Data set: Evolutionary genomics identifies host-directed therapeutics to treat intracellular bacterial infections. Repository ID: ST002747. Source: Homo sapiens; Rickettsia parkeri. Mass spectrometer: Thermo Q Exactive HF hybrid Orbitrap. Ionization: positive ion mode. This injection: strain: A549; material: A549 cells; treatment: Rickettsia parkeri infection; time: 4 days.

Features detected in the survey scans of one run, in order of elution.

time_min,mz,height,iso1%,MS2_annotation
11.01,369.3516,3.0e7,30,C27H45+
11.01,907.7730,1.5e7,57,
11.03,884.8063,3.5e7,61,
11.03,858.7911,1.6e7,59,
11.03,999.9151,1.5e7,-,
11.06,998.9110,2.1e7,-,
11.06,928.8329,3.1e8,65,TG 56:4; C59H106O6 [M+NH4]+
11.08,1012.9262,1.7e7,69,
11.08,782.7598,1.2e7,58,C49H96O5 [M+NH4]+
11.10,808.7756,8.5e7,57,C51H98O5 [M+NH4]+
11.10,864.8011,3.2e7,61,TG 51:1; C54H102O6 [M+NH4]+
11.10,535.5088,1.2e7,50,
11.12,892.8239,1.8e7,-,
11.13,954.8486,1.7e8,66,TG 58:5; C61H108O6 [M+NH4]+
11.13,834.7913,1.6e8,-,C53H104NO5+
11.13,836.7982,2.9e7,-,
11.13,918.8858,1.3e7,73,
11.14,904.8700,1.6e7,-,
11.15,916.8328,6.6e7,66,TG 55:3; C58H106O6 [M+NH4]+
11.15,835.7947,9.4e7,-,
11.15,860.8070,8.9e7,62,C55H102O5 [M+NH4]+
11.15,890.8172,8.2e7,64,
11.15,563.5402,1.7e7,41,
11.20,980.8638,8.4e7,72,C63H114NO6+
11.20,943.8514,1.6e7,39,
11.20,1006.8785,3.2e7,76,C65H116NO6+
11.23,910.8235,6.5e7,64,
11.23,942.8479,2.5e7,-,TG 57:4; C60H108O6 [M+NH4]+
11.24,936.8389,5.6e7,67,
11.26,886.8224,3.9e7,62,
11.26,912.8365,3.2e7,-,
11.30,913.8408,1.9e7,-,
11.31,909.7881,1.4e7,-,C57H106O6 [M+Na]+
11.32,904.8331,6.7e8,65,TG 54:2; C57H106O6 [M+NH4]+
11.33,878.8176,3.2e8,60,TG 52:1; C55H104O6 [M+NH4]+
11.33,932.8554,1.1e8,27,
11.33,974.9112,6.1e7,67,
11.33,988.9262,4.7e7,69,
11.33,948.8953,3.2e7,69,
11.33,1000.9268,3.2e7,73,
11.33,962.9095,2.6e7,76,
11.33,1014.9420,2.6e7,-,C65H124NO6+
11.36,930.8485,4.3e8,68,
11.36,1015.9454,1.9e7,-,
11.37,958.8710,3.8e7,30,
11.40,956.8641,1.5e8,68,TG 58:4; C61H110O6 [M+NH4]+
11.40,938.8535,2.0e7,69,
11.44,982.8795,7.7e7,70,TG 60:5; C63H112O6 [M+NH4]+
11.45,1032.8953,1.5e7,70,
11.46,589.5556,1.3e7,42,
11.47,906.8852,2.1e7,69,
11.47,862.8225,2.1e8,61,
11.47,836.8070,2.0e8,59,
11.47,810.7912,3.8e7,55,
11.47,563.5399,3.6e7,42,
11.47,920.9006,2.0e7,67,
11.47,946.9166,1.7e7,67,
11.47,932.9012,1.6e7,72,
11.48,918.8471,2.8e7,65,
11.48,537.5238,1.8e7,39,
11.50,888.8381,5.3e7,64,C57H106O5 [M+NH4]+
11.50,1008.8949,4.6e7,66,TG 62:6; C65H114O6 [M+NH4]+
11.50,944.8635,2.8e7,-,C60H114NO6+
11.52,945.8669,1.8e7,37,
11.53,1034.9095,1.5e7,71,
11.53,970.8786,1.3e7,74,
11.61,914.8538,4.1e7,64,
11.63,940.8693,1.6e7,68,C61H114NO5+
11.67,1016.9576,2.2e7,63,
11.67,1002.9427,1.7e7,77,
11.68,958.8802,3.1e8,68,TG 58:3; C61H112O6 [M+NH4]+
11.68,932.8647,2.5e8,65,TG 56:2; C59H110O6 [M+NH4]+
11.68,906.8491,8.5e7,67,TG 54:1; C57H108O6 [M+NH4]+
11.68,1042.9739,2.2e7,73,C67H128NO6+
11.68,1028.9584,2.0e7,71,
11.69,984.8957,1.4e8,69,TG 60:4; C63H114O6 [M+NH4]+
11.75,1010.9110,4.0e7,69,TG 62:5; C65H116O6 [M+NH4]+
11.80,948.9324,1.2e7,-,
11.82,864.8384,9.9e7,61,
11.82,972.8952,3.1e7,70,TG 59:3; C62H114O6 [M+NH4]+
11.82,1036.9262,2.4e7,68,C67H122NO6+
11.82,946.8790,2.3e7,64,C60H116NO6+
11.82,838.8226,2.1e7,64,
11.83,890.8540,7.4e7,63,
11.84,916.8695,3.1e7,71,C59H110O5 [M+NH4]+
11.85,998.9103,1.3e7,70,C64H120NO6+
11.89,992.9030,1.2e7,86,
11.89,942.8851,1.8e7,67,
11.93,986.9112,4.7e8,70,TG 60:3; C63H116O6 [M+NH4]+
11.93,960.8958,3.4e8,70,TG 58:2; C61H114O6 [M+NH4]+
11.93,1012.9266,1.4e8,74,TG 62:4; C65H118O6 [M+NH4]+
11.93,1056.9895,3.5e7,74,
11.93,1071.0049,3.2e7,78,
11.93,1044.9887,2.8e7,71,
11.93,1030.9735,2.8e7,81,
11.95,934.8801,6.0e7,69,TG 56:1; C59H112O6 [M+NH4]+
11.99,1038.9422,4.2e7,74,C67H124NO6+
12.01,1000.9269,4.4e7,74,TG 61:3; C64H118O6 [M+NH4]+
12.01,1064.9569,2.1e7,76,
12.01,918.8854,6.3e7,63,
12.01,974.9112,4.7e7,73,C62H120NO6+
12.02,892.8699,4.5e7,65,C57H114NO5+
12.02,944.9011,3.1e7,69,C61H118NO5+
12.02,948.8947,1.7e7,64,
12.02,1026.9419,1.2e7,75,
12.04,1020.9331,3.9e7,75,
12.04,369.3516,1.4e7,31,C27H45+
12.06,1014.9424,3.7e8,73,TG 62:3; C65H120O6 [M+NH4]+
12.06,1073.0205,3.7e7,74,
12.06,1059.0051,3.3e7,78,
12.06,1085.0205,3.3e7,77,
12.06,1099.0362,3.3e7,73,
12.06,994.9200,1.7e7,70,
12.07,988.9272,4.0e8,69,TG 60:2; C63H118O6 [M+NH4]+
12.07,1040.9577,7.4e7,67,
12.08,962.9116,1.0e8,66,TG 58:1; C61H116O6 [M+NH4]+
12.09,1066.9731,2.5e7,78,
12.12,972.9325,3.2e7,75,
12.12,1028.9577,2.4e7,73,
12.12,946.9170,5.9e7,75,
12.12,1002.9422,4.0e7,72,TG 61:2; C64H120O6 [M+NH4]+
12.12,920.9012,2.8e7,69,
12.12,976.9265,2.0e7,65,
12.14,1048.9636,2.3e7,80,C69H126NO5+
12.15,1042.9732,1.1e8,74,
12.15,1022.9486,3.5e7,75,
12.15,1068.9880,3.1e7,77,
12.16,1016.9579,1.9e8,71,TG 62:2; C65H122O6 [M+NH4]+
12.16,1101.0518,1.8e7,75,
12.16,1087.0361,1.6e7,86,
12.17,990.9423,8.7e7,72,TG 60:1; C63H120O6 [M+NH4]+
12.17,369.3515,1.4e7,37,C27H45+
12.17,1050.9770,1.3e7,76,
12.18,1025.9655,1.2e7,-,
12.19,974.9479,6.6e7,71,
12.19,1000.9629,2.1e7,68,
12.20,948.9324,2.8e7,72,
12.21,1071.0037,3.4e7,76,
12.21,1097.0181,1.5e7,75,
12.21,1026.9771,1.3e7,69,
12.22,1044.9870,2.9e7,76,
12.23,1018.9705,1.4e7,73,
12.26,976.9637,2.0e7,70,
12.26,1002.9791,1.9e7,74,
12.27,1099.0348,2.0e7,76,
